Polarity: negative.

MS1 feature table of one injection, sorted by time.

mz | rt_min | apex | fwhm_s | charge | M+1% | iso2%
929.184 | 5.26 | 9.4e1 | 4 | - | - | -
898.140 | 5.26 | 8.9e1 | 4 | - | - | -
259.012 | 5.26 | 7.7e1 | 4 | - | - | -
1142.242 | 5.26 | 7.4e1 | 4 | - | - | -
1024.094 | 5.26 | 6.4e1 | 3 | - | - | -
1459.206 | 5.26 | 5.2e1 | 4 | - | - | -
1076.079 | 5.26 | 5.1e1 | 4 | - | - | -
494.070 | 5.26 | 5.1e1 | 6 | - | - | -
990.124 | 5.26 | 4.9e1 | 5 | - | - | -
1028.072 | 5.26 | 4.7e1 | 4 | - | - | -
274.989 | 5.26 | 4.5e1 | 5 | - | - | -
900.142 | 5.26 | 4.1e1 | 5 | - | - | -
1078.061 | 5.26 | 3.9e1 | 4 | - | - | -
1079.091 | 5.26 | 3.5e1 | 4 | - | - | -
152.894 | 5.26 | 3.4e1 | 6 | - | - | -
399.925 | 5.26 | 1.5e1 | 4 | - | - | -
248.846 | 5.27 | 1.1e2 | 5 | - | - | -
1412.255 | 5.27 | 1.1e2 | 3 | - | - | -
1450.228 | 5.27 | 9.5e1 | 4 | - | - | -
430.079 | 5.27 | 8.4e1 | 4 | - | - | -
507.004 | 5.27 | 6.7e1 | 5 | - | - | -
990.103 | 5.27 | 4.8e1 | 4 | - | - | -
482.077 | 5.27 | 4.7e1 | 3 | - | - | -
985.116 | 5.27 | 3.9e1 | 5 | - | - | -
463.448 | 5.27 | 3.8e1 | 4 | - | - | -
463.629 | 5.27 | 3.1e1 | 3 | - | - | -
241.003 | 5.27 | 2.5e1 | 3 | - | - | -
681.059 | 5.27 | 2.2e1 | 3 | - | - | -
1428.252 | 5.27 | 2.1e1 | 4 | - | - | -
210.902 | 5.27 | 1.4e1 | 5 | - | - | -
559.999 | 5.28 | 1.1e2 | 3 | - | - | -
1014.096 | 5.28 | 5.1e1 | 4 | - | - | -
1449.241 | 5.28 | 4.7e1 | 4 | - | - | -
557.013 | 5.28 | 4.2e1 | 6 | - | - | -
1081.030 | 5.28 | 1.6e1 | 5 | - | - | -
372.040 | 5.29 | 2.9e1 | 6 | - | - | -
319.899 | 5.29 | 1.6e1 | 2 | - | - | -
435.048 | 5.29 | 3.2e1 | 8 | - | - | -
186.856 | 5.29 | 2.1e1 | 6 | - | - | -
533.025 | 5.30 | 6.7e1 | 6 | - | - | -
